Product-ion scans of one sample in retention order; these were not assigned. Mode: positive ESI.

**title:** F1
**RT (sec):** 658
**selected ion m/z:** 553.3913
"M/Z","INTENSITY"
"214.1477","3"
"237.1193","3"
"331.2257","4"
"437.3237","2"
"516.3951","3"
"527.9888","2"
"551.3665","5"
"551.5324","2"
"551.6273","8"
"553.3907","100"

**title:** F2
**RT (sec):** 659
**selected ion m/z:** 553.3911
"M/Z","INTENSITY"
"311.2874","4"
"391.2093","3"
"550.2543","3"
"550.6302","7"
"551.3640","12"
"551.6345","7"
"553.3892","100"

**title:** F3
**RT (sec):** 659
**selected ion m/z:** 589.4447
"M/Z","INTENSITY"
"111.0440","2"
"149.0523","2"
"156.0793","4"
"186.0856","2"
"199.0901","2"
"250.1778","7"
"310.3129","3"
"391.2072","2"
"407.1275","2"
"463.3014","5"
"464.2953","2"
"503.3374","2"
"570.4243","2"
"586.3968","3"
"586.4812","4"
"587.4042","4"
"587.4492","2"
"587.4932","4"
"589.4432","100"

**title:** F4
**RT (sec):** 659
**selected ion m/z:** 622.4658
"M/Z","INTENSITY"
"135.0857","3"
"311.2949","3"
"340.3623","2"
"619.1210","2"
"619.3979","4"
"619.4183","3"
"622.4649","100"

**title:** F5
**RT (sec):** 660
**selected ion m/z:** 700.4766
"M/Z","INTENSITY"
"144.1244","4"
"221.0783","3"
"228.1399","3"
"229.1328","3"
"233.0819","4"
"246.1503","9"
"256.1292","10"
"262.1091","3"
"265.1026","5"
"273.1495","3"
"274.1429","8"
"292.1532","3"
"302.1385","5"
"303.1417","3"
"317.1713","4"
"318.1764","7"
"320.1482","26"
"321.1551","8"
"346.1600","5"
"364.1735","4"
"394.2283","4"
"416.2030","8"
"505.3282","4"
"507.3498","3"
"528.3320","23"
"529.3284","4"
"584.3794","4"
"588.3488","10"
"589.3488","4"
"640.4471","23"
"641.4595","9"
"642.4590","6"
"697.5052","3"
"697.5617","3"
"698.9304","3"
"700.4752","100"

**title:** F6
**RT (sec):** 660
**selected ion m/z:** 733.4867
"M/Z","INTENSITY"
"207.1008","5"
"233.0798","8"
"265.1749","7"
"279.0827","11"
"280.2584","7"
"337.0865","5"
"366.1573","7"
"410.1871","7"
"441.3106","9"
"449.2104","9"
"451.2186","5"
"479.2566","6"
"492.3325","9"
"506.2585","8"
"509.2434","8"
"540.3625","6"
"552.8419","8"
"561.3386","45"
"561.4606","8"
"562.3420","10"
"563.3399","5"
"604.4642","18"
"605.4489","14"
"618.4041","15"
"619.4085","5"
"621.3549","14"
"622.3714","5"
"633.4622","5"
"671.5698","7"
"673.4637","10"
"674.4731","13"
"694.3809","8"
"730.5142","22"
"731.5276","21"
"731.5929","9"
"733.4867","100"

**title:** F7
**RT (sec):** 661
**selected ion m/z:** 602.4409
"M/Z","INTENSITY"
"133.0657","2"
"161.0595","2"
"179.0149","1"
"179.0699","2"
"181.0843","2"
"207.0648","5"
"225.0746","13"
"226.0807","2"
"227.0848","1"
"237.1132","1"
"269.1027","1"
"281.1370","3"
"321.1324","1"
"337.2076","1"
"377.1865","1"
"378.1879","3"
"393.2592","1"
"411.2786","2"
"432.2451","2"
"433.2577","6"
"433.8058","1"
"434.2505","2"
"488.3006","2"
"490.3116","17"
"491.3169","4"
"492.3282","2"
"493.2798","3"
"494.2836","1"
"523.4029","2"
"545.3810","4"
"546.3812","1"
"547.4000","1"
"598.5522","1"
"600.4219","7"
"600.5292","1"
"602.4387","100"

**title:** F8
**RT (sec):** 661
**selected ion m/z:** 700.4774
"M/Z","INTENSITY"
"150.0918","2"
"200.1421","2"
"201.1259","2"
"204.1365","2"
"228.1372","3"
"229.1390","3"
"230.1509","2"
"246.1491","5"
"247.1497","3"
"256.1312","7"
"257.1407","2"
"258.1362","2"
"265.1116","2"
"274.1418","10"
"275.1504","2"
"284.1266","2"
"285.0959","2"
"292.1542","5"
"302.1397","12"
"317.1735","3"
"320.1507","33"
"321.1548","5"
"346.1715","2"
"416.2052","8"
"445.2522","2"
"507.3466","2"
"528.3284","17"
"529.3328","6"
"584.3925","3"
"588.3484","6"
"589.3408","2"
"640.4518","14"
"641.4602","6"
"642.4614","2"
"697.5048","2"
"700.4749","100"

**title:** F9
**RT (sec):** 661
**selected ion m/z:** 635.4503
"M/Z","INTENSITY"
"141.0680","4"
"157.0889","4"
"189.1271","5"
"297.0877","4"
"393.1973","3"
"409.1847","13"
"410.1811","3"
"411.1967","8"
"505.3008","3"
"521.3160","11"
"522.3158","7"
"523.3225","15"
"524.3273","3"
"525.3206","3"
"541.4677","4"
"632.4590","5"
"633.0739","6"
"633.3216","4"
"633.4453","45"
"633.6392","3"
"635.4486","100"

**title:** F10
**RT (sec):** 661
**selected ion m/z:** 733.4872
"M/Z","INTENSITY"
"157.1038","7"
"165.0823","7"
"184.0755","5"
"189.0914","5"
"207.0452","6"
"207.1021","24"
"233.0802","7"
"235.0905","6"
"273.2208","4"
"279.0865","32"
"291.7302","6"
"297.0872","7"
"337.0961","5"
"391.1897","9"
"413.2762","4"
"449.2173","15"
"451.2203","4"
"492.3216","4"
"506.3607","4"
"509.2237","8"
"561.3375","51"
"562.3504","11"
"563.3494","6"
"604.3586","5"
"618.3795","5"
"619.3947","5"
"621.3646","7"
"622.3610","8"
"673.4620","10"
"674.4692","7"
"675.4700","5"
"730.5212","31"
"730.6479","5"
"731.5244","10"
"731.6087","5"
"733.4832","100"

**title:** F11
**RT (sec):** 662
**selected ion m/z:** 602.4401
"M/Z","INTENSITY"
"124.0900","4"
"125.0820","4"
"133.0623","4"
"151.0760","4"
"161.0584","8"
"167.1612","3"
"179.0699","10"
"189.0519","3"
"197.0812","5"
"207.0641","11"
"225.0760","21"
"243.0879","4"
"281.1406","9"
"299.1502","3"
"321.1330","8"
"337.1638","3"
"376.1731","8"
"378.1880","7"
"379.1943","3"
"381.1508","8"
"389.2703","3"
"406.2159","3"
"411.2728","4"
"433.2521","14"
"434.2572","6"
"488.3008","4"
"489.3126","3"
"490.3123","13"
"491.3151","7"
"493.2783","13"
"545.3805","14"
"546.3824","8"
"547.3834","4"
"593.9776","3"
"600.4203","23"
"602.4377","100"

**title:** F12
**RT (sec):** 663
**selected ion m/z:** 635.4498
"M/Z","INTENSITY"
"122.0972","6"
"157.0838","5"
"158.0865","6"
"297.0619","6"
"335.2119","7"
"409.1848","8"
"411.1982","5"
"417.4723","6"
"519.3691","5"
"521.3073","17"
"521.3465","7"
"522.3149","7"
"523.3173","9"
"631.4327","5"
"632.4509","9"
"633.1003","8"
"633.3467","7"
"633.4386","62"
"633.6041","5"
"635.4486","100"

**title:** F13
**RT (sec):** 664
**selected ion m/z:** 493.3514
"M/Z","INTENSITY"
"109.0637","23"
"127.1112","7"
"137.0590","9"
"153.0554","23"
"171.0602","5"
"181.0507","100"
"199.0610","49"
"231.1074","5"
"255.1223","91"
"311.1774","4"
"327.2507","6"
"328.2570","6"
"349.2314","10"
"367.2594","8"
"454.3746","7"
"471.7914","8"
"477.2896","5"
"490.3019","6"
"490.4273","6"
"491.2589","6"
"491.3262","7"
"491.3902","8"
"493.3500","82"

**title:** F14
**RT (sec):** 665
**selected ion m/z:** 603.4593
"M/Z","INTENSITY"
"135.0858","4"
"156.0770","3"
"192.0982","4"
"193.1155","3"
"208.0669","3"
"215.0912","6"
"225.0766","7"
"273.0508","3"
"296.1861","3"
"337.1619","4"
"337.2366","3"
"376.1643","3"
"378.1901","5"
"391.2153","4"
"416.2364","3"
"433.2511","4"
"455.3362","4"
"463.3141","3"
"490.2939","3"
"493.2952","2"
"517.3698","3"
"519.3640","9"
"520.3760","6"
"545.3875","5"
"600.4244","4"
"601.4302","3"
"601.4644","8"
"603.4584","100"

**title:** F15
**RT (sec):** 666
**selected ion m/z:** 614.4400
"M/Z","INTENSITY"
"211.0867","1"
"239.0528","2"
"239.0928","1"
"241.0681","2"
"316.1063","1"
"334.1227","2"
"343.2229","2"
"372.1793","4"
"373.1804","1"
"374.1763","1"
"390.1863","7"
"391.1927","2"
"392.1937","2"
"428.2361","1"
"429.2509","1"
"446.2590","3"
"464.3275","2"
"502.3145","21"
"503.3181","3"
"504.3130","1"
"611.3802","2"
"612.4244","2"
"614.4395","100"

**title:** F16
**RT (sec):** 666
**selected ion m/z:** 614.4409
"M/Z","INTENSITY"
"316.1122","2"
"334.1286","2"
"372.1813","4"
"390.1911","19"
"391.1936","4"
"428.2437","2"
"429.2401","2"
"502.3131","45"
"503.3189","16"
"504.3168","3"
"558.3785","2"
"614.4402","100"

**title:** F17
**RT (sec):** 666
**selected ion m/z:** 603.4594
"M/Z","INTENSITY"
"156.0779","6"
"180.0784","5"
"193.1189","5"
"225.0751","8"
"225.0994","4"
"295.1946","4"
"337.1623","4"
"367.2560","3"
"377.1796","3"
"409.2859","6"
"455.3314","6"
"456.3363","3"
"490.3155","6"
"491.3055","4"
"519.3717","7"
"520.3611","4"
"545.4044","5"
"545.4741","4"
"583.4344","4"
"600.4318","8"
"600.5560","3"
"601.3635","5"
"601.4816","13"
"603.4601","100"

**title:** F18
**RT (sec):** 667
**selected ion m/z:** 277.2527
"M/Z","INTENSITY"
"136.0861","15"
"137.0961","13"
"138.1005","8"
"149.0253","8"
"149.0978","5"
"165.1336","7"
"179.1429","7"
"208.1750","5"
"212.0183","6"
"217.8453","6"
"236.0515","4"
"254.0662","7"
"261.2191","5"
"275.2415","14"
"277.2520","100"

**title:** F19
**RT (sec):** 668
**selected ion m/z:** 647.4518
"M/Z","INTENSITY"
"198.7986","1"
"200.1021","1"
"203.1857","1"
"243.1201","1"
"293.0596","1"
"311.0700","2"
"337.1048","1"
"346.2676","1"
"356.2658","1"
"396.2568","1"
"405.1884","3"
"406.1877","1"
"407.1857","1"
"423.1969","8"
"424.2001","2"
"425.2141","1"
"473.3445","1"
"517.3144","2"
"518.3179","1"
"519.3630","1"
"535.3249","20"
"536.3276","7"
"537.3297","1"
"639.3079","1"
"643.7951","1"
"644.4614","1"
"645.4894","2"
"645.5806","1"
"647.4515","100"

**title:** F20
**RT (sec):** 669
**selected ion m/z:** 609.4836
"M/Z","INTENSITY"
"121.0674","19"
"135.0818","9"
"147.1189","14"
"150.0952","9"
"153.0521","11"
"165.0530","8"
"174.1272","17"
"175.1106","12"
"177.1249","26"
"178.1326","11"
"202.1210","26"
"204.1362","31"
"205.1415","12"
"221.0371","8"
"239.0529","9"
"268.0017","8"
"276.1246","51"
"277.1299","17"
"294.1333","42"
"295.1373","10"
"309.1278","11"
"350.1971","35"
"351.1898","28"
"390.1859","38"
"406.2454","20"
"424.7490","12"
"428.2325","9"
"446.2601","8"
"462.3181","19"
"502.3090","100"
"592.4517","14"
"606.3813","11"
"607.4263","10"
"607.4964","8"

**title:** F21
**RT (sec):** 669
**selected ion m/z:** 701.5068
"M/Z","INTENSITY"
"216.0993","4"
"228.1349","3"
"246.1526","4"
"256.1377","3"
"274.1452","10"
"302.1386","3"
"308.2004","4"
"320.1461","7"
"321.1527","5"
"347.1889","5"
"348.1615","3"
"375.1885","10"
"376.1804","4"
"411.2622","4"
"416.1989","7"
"431.2535","5"
"459.3205","12"
"459.4234","3"
"460.3044","6"
"484.8542","4"
"487.3170","5"
"505.3297","5"
"527.3994","5"
"528.3224","5"
"529.3286","5"
"551.2869","3"
"557.3081","4"
"588.3488","3"
"589.3838","11"
"590.3758","5"
"640.4592","5"
"663.4188","4"
"669.4246","5"
"670.4299","3"
"699.5475","4"
"701.5056","100"

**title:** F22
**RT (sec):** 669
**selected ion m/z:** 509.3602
"M/Z","INTENSITY"
"201.1385","8"
"255.2388","7"
"316.8016","6"
"318.7872","9"
"322.8190","9"
"332.8068","5"
"336.8016","6"
"441.3485","9"
"453.7721","5"
"467.7952","9"
"469.3448","12"
"471.7836","7"
"479.0125","8"
"489.7962","6"
"502.8815","9"
"503.8123","7"
"507.2912","6"
"507.3289","8"
"507.3943","8"
"507.4518","5"
"507.5036","8"
"509.3579","100"

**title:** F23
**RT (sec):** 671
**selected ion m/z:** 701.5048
"M/Z","INTENSITY"
"228.1374","9"
"247.1318","6"
"256.1317","21"
"259.1480","11"
"274.1432","13"
"287.1491","8"
"292.1471","7"
"302.1352","23"
"320.1478","26"
"321.1525","13"
"375.1907","7"
"376.1689","13"
"427.2506","6"
"431.2445","13"
"432.2567","13"
"444.3082","10"
"459.3161","18"
"460.3235","8"
"477.2563","14"
"482.2755","7"
"487.3093","13"
"488.3141","8"
"505.3247","9"
"528.3311","9"
"529.3354","9"
"551.2856","9"
"563.4941","8"
"588.3364","7"
"589.3847","11"
"590.3809","9"
"617.4503","8"
"641.4738","6"
"697.3771","8"
"699.4783","16"
"699.5164","11"
"701.5046","100"

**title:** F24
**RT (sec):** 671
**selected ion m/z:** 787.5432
"M/Z","INTENSITY"
"159.1221","8"
"184.0728","19"
"225.0247","8"
"289.1815","9"
"293.0998","11"
"300.1618","10"
"305.1455","14"
"305.1801","6"
"346.1664","7"
"364.1641","6"
"366.1357","8"
"379.2166","5"
"485.3444","6"
"545.3685","6"
"614.3623","5"
"675.4130","13"
"727.5241","14"
"728.5264","11"
"784.1744","6"
"784.5674","11"
"785.1688","7"
"785.5530","13"
"785.6084","6"
"785.9940","6"
"787.5461","100"

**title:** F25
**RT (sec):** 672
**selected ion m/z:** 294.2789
"M/Z","INTENSITY"
"91.0544","8"
"110.0938","7"
"115.9659","7"
"126.0905","7"
"155.1024","6"
"193.1912","8"
"197.1587","5"
"221.1187","8"
"276.2627","6"
"277.2850","6"
"292.2331","6"
"292.2704","6"
"294.2793","100"

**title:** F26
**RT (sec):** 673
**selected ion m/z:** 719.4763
"M/Z","INTENSITY"
"182.2011","7"
"219.0629","6"
"239.0899","9"
"265.0767","6"
"290.1721","7"
"333.1633","6"
"334.1754","10"
"348.1490","11"
"363.9274","8"
"373.2074","8"
"381.3000","6"
"382.3168","5"
"394.2206","8"
"524.3489","5"
"526.6283","8"
"551.2720","6"
"575.3063","7"
"605.3501","7"
"607.3428","16"
"608.3562","7"
"636.4982","6"
"658.4555","13"
"716.5564","7"
"717.4996","5"
"719.4713","100"

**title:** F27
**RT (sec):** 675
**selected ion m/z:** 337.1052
"M/Z","INTENSITY"
"224.1319","14"
"226.2168","7"
"250.2133","4"
"303.3035","9"
"317.1650","5"
"320.2984","10"
"321.3065","6"
"335.1811","6"
"335.2116","12"
"335.2829","5"
"335.3301","47"
"337.1014","100"

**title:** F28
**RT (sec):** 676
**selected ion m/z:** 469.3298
"M/Z","INTENSITY"
"329.1712","3"
"449.4000","3"
"466.4022","5"
"467.3214","3"
"467.3701","29"
"469.3290","100"

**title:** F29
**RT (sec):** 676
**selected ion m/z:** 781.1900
"M/Z","INTENSITY"
"103.9779","5"
"147.0676","5"
"184.0804","5"
"217.0825","5"
"225.0406","6"
"227.0385","8"
"269.9941","5"
"282.0509","6"
"283.0453","5"
"285.0047","6"
"286.0136","6"
"297.0832","5"
"298.0846","5"
"299.0660","9"
"300.0615","12"
"301.0639","7"
"335.2008","5"
"337.1039","16"
"355.0661","8"
"357.0629","6"
"359.0228","5"
"371.0989","19"
"372.0987","11"
"373.0951","19"
"416.0388","5"
"430.0906","7"
"446.1220","6"
"469.3334","6"
"520.1321","5"
"521.1364","7"
"721.4777","6"
"777.2219","6"
"778.5080","5"
"778.5496","5"
"779.5146","6"
"781.1866","100"

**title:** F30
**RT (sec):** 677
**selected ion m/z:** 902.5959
"M/Z","INTENSITY"
"236.9018","6"
"267.1036","5"
"275.1205","6"
"303.1201","14"
"303.1632","10"
"313.1039","8"
"321.1338","6"
"331.1159","20"
"342.1715","5"
"349.1283","36"
"350.1317","5"
"360.1765","14"
"377.1968","5"
"378.2043","6"
"388.1780","11"
"404.1882","6"
"405.1678","8"
"407.2075","5"
"423.1925","10"
"640.9079","5"
"670.4105","6"
"705.4628","8"
"730.4584","7"
"779.5668","5"
"788.4680","7"
"823.5519","6"
"840.5773","7"
"841.5840","6"
"842.5693","17"
"843.5745","10"
"845.5302","14"
"846.5527","9"
"846.9622","6"
"899.6002","9"
"900.5889","32"
"902.5931","100"

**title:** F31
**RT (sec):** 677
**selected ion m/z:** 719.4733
"M/Z","INTENSITY"
"175.0694","19"
"184.0753","10"
"193.0833","19"
"203.0709","10"
"221.0793","16"
"235.1694","16"
"247.0623","18"
"249.0752","14"
"265.0722","11"
"267.0891","24"
"268.0903","25"
"280.1531","11"
"285.0957","13"
"286.1017","17"
"335.2207","9"
"348.1394","17"
"391.2757","13"
"469.3200","12"
"470.3314","9"
"478.2946","9"
"533.2755","10"
"549.3268","16"
"600.5095","12"
"605.4126","13"
"607.3366","15"
"608.3298","12"
"609.3597","14"
"610.3820","12"
"661.4655","9"
"661.5250","15"
"662.4644","10"
"663.4174","8"
"715.4946","9"
"716.5247","12"
"717.5124","14"
"719.4670","100"

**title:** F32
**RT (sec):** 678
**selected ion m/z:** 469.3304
"M/Z","INTENSITY"
"207.1795","3"
"329.1699","2"
"426.2007","3"
"466.2207","2"
"467.3214","7"
"467.3675","12"
"469.3268","100"

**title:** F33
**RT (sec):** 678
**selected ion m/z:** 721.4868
"M/Z","INTENSITY"
"203.0679","6"
"206.1160","8"
"221.0791","18"
"249.0822","5"
"265.0724","12"
"267.0854","28"
"268.0826","6"
"269.1031","7"
"275.1675","8"
"285.0957","13"
"301.7228","8"
"309.2343","8"
"311.3022","6"
"335.2211","7"
"336.2161","10"
"414.2702","6"
"435.2036","5"
"441.9372","8"
"495.2701","5"
"549.3411","8"
"551.2739","6"
"608.3290","9"
"609.3605","11"
"610.3660","6"
"661.4614","15"
"663.3966","5"
"663.4505","8"
"685.4347","9"
"719.0061","11"
"719.2744","10"
"719.4667","58"
"719.5835","8"
"719.6622","8"
"721.4838","100"

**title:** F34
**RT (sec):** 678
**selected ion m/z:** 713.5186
"M/Z","INTENSITY"
"182.0847","7"
"238.0786","10"
"267.0807","9"
"307.0823","7"
"424.2746","9"
"492.4237","9"
"498.3553","8"
"527.3543","8"
"554.4245","10"
"582.3986","6"
"610.4777","6"
"638.4736","6"
"713.5159","100"

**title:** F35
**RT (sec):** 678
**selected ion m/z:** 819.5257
"M/Z","INTENSITY"
"174.1915","6"
"184.0697","19"
"231.0935","5"
"237.1132","5"
"259.0999","12"
"265.1067","10"
"265.1358","6"
"277.1017","13"
"283.1182","13"
"305.1033","16"
"305.1401","5"
"323.1112","19"
"324.1094","7"
"333.1650","10"
"379.1805","6"
"391.2108","8"
"408.7567","6"
"536.3149","6"
"587.3485","5"
"589.3586","4"
"645.4238","5"
"648.3634","6"
"650.4041","9"
"703.4394","6"
"704.4191","9"
"705.4291","6"
"756.5323","6"
"757.5338","7"
"759.4945","13"
"760.5086","7"
"761.5023","8"
"762.5259","6"
"764.6151","6"
"816.5603","27"
"817.5558","25"
"819.5209","100"

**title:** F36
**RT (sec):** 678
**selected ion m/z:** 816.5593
"M/Z","INTENSITY"
"102.0502","13"
"159.1394","13"
"197.0932","12"
"231.1020","10"
"231.2695","15"
"249.1127","13"
"259.0979","29"
"277.1082","15"
"277.1534","12"
"281.1045","17"
"295.1188","11"
"305.1002","32"
"306.1099","17"
"323.1125","39"
"324.1091","19"
"333.1864","14"
"358.1335","13"
"362.1452","16"
"380.1715","21"
"533.3358","11"
"630.4014","13"
"643.4082","11"
"645.4133","10"
"647.3738","15"
"649.3959","10"
"700.4939","16"
"704.4348","15"
"705.4262","12"
"753.5417","11"
"756.5487","12"
"757.5389","16"
"759.4976","30"
"760.4979","12"
"813.5557","70"
"814.5584","60"
"816.5598","100"

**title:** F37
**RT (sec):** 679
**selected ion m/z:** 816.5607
"M/Z","INTENSITY"
"184.0706","12"
"201.0960","14"
"237.1101","11"
"242.1497","12"
"259.0941","39"
"277.1054","22"
"283.1237","13"
"287.0846","12"
"300.3324","9"
"305.1015","38"
"306.1101","12"
"323.1116","38"
"324.1129","11"
"351.1808","8"
"359.1657","9"
"380.1740","12"
"391.2171","10"
"519.3752","9"
"561.3427","9"
"642.3959","9"
"647.3759","10"
"700.4770","12"
"703.4309","19"
"704.4432","10"
"705.4310","8"
"707.3812","11"
"737.5142","9"
"753.5298","13"
"756.5332","16"
"757.5312","16"
"759.4988","50"
"760.5032","19"
"761.5011","12"
"813.5590","38"
"814.5562","29"
"816.5663","100"

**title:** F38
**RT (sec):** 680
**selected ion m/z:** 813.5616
"M/Z","INTENSITY"
"153.0939","21"
"215.1033","30"
"259.0928","21"
"261.1174","17"
"277.1150","16"
"288.1624","31"
"305.1043","27"
"323.1131","47"
"333.1831","18"
"335.1525","15"
"361.1561","28"
"363.1615","22"
"365.1413","31"
"378.1565","21"
"390.2369","16"
"417.2755","16"
"567.3871","17"
"590.2962","22"
"625.3806","15"
"641.4228","20"
"643.4125","23"
"644.4089","22"
"647.3820","22"
"701.4207","26"
"702.4324","24"
"704.4283","25"
"737.5379","46"
"753.5339","32"
"754.5216","24"
"754.5588","15"
"755.5383","18"
"756.5343","42"
"757.5419","28"
"759.4968","39"
"810.0699","19"
"813.5590","100"

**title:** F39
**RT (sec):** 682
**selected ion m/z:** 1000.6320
"M/Z","INTENSITY"
"94.0621","7"
"398.1932","7"
"404.2033","12"
"426.1841","7"
"444.2064","10"
"445.2039","7"
"446.2096","8"
"454.2587","8"
"699.4735","5"
"770.4807","5"
"881.5781","4"
"940.6158","10"
"941.6254","10"
"942.6229","10"
"943.6171","9"
"1000.6304","100"

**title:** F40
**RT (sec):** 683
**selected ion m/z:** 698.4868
"M/Z","INTENSITY"
"175.1274","54"
"301.7335","45"
"322.1245","52"
"589.3881","72"
"633.4139","29"
"695.4287","45"
"695.4618","43"
"695.5173","30"
"695.9857","45"
"696.0223","28"
"696.5030","42"
"698.4926","100"

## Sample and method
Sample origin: Tunicata
Acquired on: Bruker Maxis qTOF
Study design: Extracts of South African tunicates were profiled by LC-MS/MS for molecular networking. The runs are individual collected specimens with no designed comparison.
Preparation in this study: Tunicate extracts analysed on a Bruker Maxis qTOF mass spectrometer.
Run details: setting: South Africa marine collection; material: tunicate extract; method: Bruker Maxis qTOF
Title: South African Tunicate Collection
